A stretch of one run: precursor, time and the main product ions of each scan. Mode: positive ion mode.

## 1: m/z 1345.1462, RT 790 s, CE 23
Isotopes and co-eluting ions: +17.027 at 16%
341.269[73]
369.300[642]
397.331[672]
425.362[88]
509.469[58]
527.482[314]
769.669[306]
770.672[47]
787.682[64]
797.702[168]
895.777[87]
913.788[247]
923.809[95]
941.815[291]
1155.971[450]
1184.003[1000]
1185.010[88]
1212.038[84]

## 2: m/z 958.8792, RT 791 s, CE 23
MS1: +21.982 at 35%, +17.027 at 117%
102.128[1000]
135.969[55]
307.263[60]
418.118[68]
548.475[56]
577.507[69]
604.538[93]
605.541[75]
632.566[76]
633.570[116]
659.596[103]
660.601[181]
661.603[212]
688.632[79]
689.634[79]
763.889[57]

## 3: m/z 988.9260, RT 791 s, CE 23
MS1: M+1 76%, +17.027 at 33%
119.911[736]
140.867[621]
149.045[601]
155.968[632]
300.682[741]
355.069[1000]
561.034[682]
652.011[663]
682.058[672]

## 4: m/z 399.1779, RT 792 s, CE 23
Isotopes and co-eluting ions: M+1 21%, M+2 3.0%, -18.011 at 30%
116.107[10]
127.112[5]
134.118[16]
202.066[6]
380.353[12]
381.355[9]
399.178[1000]

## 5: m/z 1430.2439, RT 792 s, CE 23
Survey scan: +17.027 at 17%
193.101[668]
280.165[722]
315.323[787]
330.902[729]
659.741[865]
712.664[846]
844.760[1000]
1378.124[846]

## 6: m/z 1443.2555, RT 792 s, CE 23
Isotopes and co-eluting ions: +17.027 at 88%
201.948[277]
209.919[253]
237.080[728]
355.070[1000]
356.070[551]
357.066[572]
490.263[284]
495.745[309]
623.606[238]
631.401[271]
856.701[296]
867.521[310]

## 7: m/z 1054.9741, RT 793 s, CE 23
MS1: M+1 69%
125.036[857]
166.131[807]
170.084[822]
208.262[798]
294.234[796]
324.378[800]
328.331[897]
540.804[844]
792.214[976]
811.493[1000]
833.907[886]
893.618[798]

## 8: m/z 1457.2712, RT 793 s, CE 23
271.057[639]
307.922[581]
321.157[548]
344.018[574]
633.050[617]
1400.118[1000]
1419.583[664]

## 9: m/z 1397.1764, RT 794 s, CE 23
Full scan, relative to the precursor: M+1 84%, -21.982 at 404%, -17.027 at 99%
369.300[268]
397.332[833]
398.335[103]
425.362[958]
426.366[156]
453.394[359]
523.451[208]
639.533[144]
765.633[226]
793.671[269]
909.756[167]
937.784[420]
965.817[361]
993.846[131]
1179.970[414]
1208.002[934]
1209.012[112]
1236.034[1000]

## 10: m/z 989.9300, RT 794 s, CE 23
324.717[794]
439.686[854]
468.060[862]
549.874[793]
743.019[879]
810.861[1000]

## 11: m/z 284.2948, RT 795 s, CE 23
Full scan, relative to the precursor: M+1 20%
284.295[1000]

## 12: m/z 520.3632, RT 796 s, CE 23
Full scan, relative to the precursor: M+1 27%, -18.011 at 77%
71.017[826]
75.096[706]
164.989[918]
177.929[801]
299.061[803]
416.036[1000]

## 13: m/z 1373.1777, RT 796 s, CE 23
369.300[433]
397.331[776]
398.334[53]
425.362[430]
527.481[239]
769.669[211]
787.678[60]
797.700[173]
913.784[216]
923.807[99]
941.815[415]
951.830[57]
969.848[237]
1155.974[120]
1184.003[710]
1185.008[70]
1212.034[1000]
1213.038[94]

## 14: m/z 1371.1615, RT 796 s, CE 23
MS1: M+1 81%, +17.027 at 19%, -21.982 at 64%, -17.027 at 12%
169.883[69]
369.300[442]
397.331[927]
425.361[437]
507.456[91]
525.466[247]
767.656[231]
795.690[213]
845.526[84]
911.777[310]
921.792[95]
939.800[697]
940.794[105]
967.833[366]
1181.988[1000]
1210.023[976]
1211.021[145]
1238.045[135]

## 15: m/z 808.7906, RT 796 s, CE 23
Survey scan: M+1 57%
102.128[1000]
202.089[363]
212.897[232]
234.962[196]
375.798[199]
520.951[213]
631.326[218]

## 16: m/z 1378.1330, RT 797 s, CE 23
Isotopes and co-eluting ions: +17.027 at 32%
397.331[6]
398.334[7]
1188.026[6]
1189.026[5]
1216.057[6]
1217.062[10]
1378.132[1000]

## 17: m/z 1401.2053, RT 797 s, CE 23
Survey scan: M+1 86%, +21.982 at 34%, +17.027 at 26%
230.117[131]
303.718[131]
369.299[321]
397.331[791]
425.362[697]
453.393[292]
527.484[129]
769.673[189]
797.701[232]
913.783[311]
941.808[566]
969.848[632]
997.874[247]
1134.820[120]
1184.002[451]
1212.031[814]
1240.059[1000]
1321.677[147]

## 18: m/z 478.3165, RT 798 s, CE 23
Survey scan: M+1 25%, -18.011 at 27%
53.009[875]
426.855[923]
457.095[1000]
471.405[884]

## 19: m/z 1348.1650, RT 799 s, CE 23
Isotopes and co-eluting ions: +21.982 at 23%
148.913[59]
369.300[542]
370.304[145]
397.332[529]
398.335[234]
400.119[59]
425.364[101]
792.714[70]
917.812[124]
918.819[275]
945.844[90]
946.851[373]
1161.008[384]
1166.354[71]
1178.561[63]
1188.036[141]
1189.039[1000]
1190.047[91]

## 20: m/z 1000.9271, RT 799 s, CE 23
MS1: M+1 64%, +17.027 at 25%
135.992[925]
136.240[1000]
146.283[979]
150.382[823]
261.336[971]
547.734[983]

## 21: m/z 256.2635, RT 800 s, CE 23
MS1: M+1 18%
256.186[7]
256.263[1000]

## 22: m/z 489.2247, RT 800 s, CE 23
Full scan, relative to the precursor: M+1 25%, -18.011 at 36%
55.019[13]
63.082[11]
193.059[13]
202.089[26]
302.977[12]
415.260[14]
433.250[23]
489.225[1000]

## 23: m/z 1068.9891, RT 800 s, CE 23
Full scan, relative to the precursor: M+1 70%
155.180[687]
158.955[538]
192.072[497]
202.089[1000]
608.635[590]
996.265[541]
996.413[596]

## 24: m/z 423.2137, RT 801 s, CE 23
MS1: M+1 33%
55.906[12]
73.047[14]
83.874[13]
89.060[15]
90.963[12]
133.086[17]
166.844[12]
246.729[12]
272.210[14]
318.393[13]
374.819[13]
421.259[13]
423.214[1000]

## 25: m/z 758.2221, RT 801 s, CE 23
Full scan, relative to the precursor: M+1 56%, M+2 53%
149.045[135]
167.055[59]
184.073[110]
202.089[87]
221.085[176]
225.043[99]
239.095[208]
281.051[391]
295.104[116]
299.062[1000]
341.020[61]
355.069[391]
359.028[271]
415.037[385]
429.088[683]
503.107[732]
715.627[96]
758.219[74]

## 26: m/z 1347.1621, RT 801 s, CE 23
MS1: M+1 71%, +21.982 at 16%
151.019[58]
341.268[58]
342.681[58]
369.300[593]
397.331[670]
425.363[61]
529.498[89]
627.576[59]
645.581[93]
771.684[162]
817.721[63]
915.801[396]
943.828[409]
1016.109[58]
1157.987[397]
1186.016[1000]
1187.022[109]
1214.051[121]

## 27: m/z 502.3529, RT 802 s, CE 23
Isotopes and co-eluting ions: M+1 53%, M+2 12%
83.071[366]
281.051[401]
299.062[924]
404.215[426]
415.037[1000]
446.508[434]
453.035[399]

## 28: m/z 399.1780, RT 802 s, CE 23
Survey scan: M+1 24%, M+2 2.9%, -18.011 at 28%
116.107[10]
134.117[13]
380.353[11]
381.355[6]
399.178[1000]

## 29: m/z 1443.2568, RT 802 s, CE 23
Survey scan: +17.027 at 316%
164.061[962]
171.949[851]
223.969[1000]
334.718[982]
477.728[972]
688.334[886]
707.311[950]
729.884[987]

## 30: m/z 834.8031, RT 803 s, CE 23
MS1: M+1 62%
102.128[1000]
119.888[152]
173.884[134]
239.095[181]
355.069[462]
356.071[321]
357.067[339]
638.133[163]
747.491[247]

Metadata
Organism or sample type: Homo sapiens
MS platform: Thermo Orbitrap Exploris 240
Treatment: HCMV infection (TB40/E-GFP)
Strain: HFF-hTERT fibroblasts
Time: 72 hours post infection
Material: cultured fibroblast cells
Run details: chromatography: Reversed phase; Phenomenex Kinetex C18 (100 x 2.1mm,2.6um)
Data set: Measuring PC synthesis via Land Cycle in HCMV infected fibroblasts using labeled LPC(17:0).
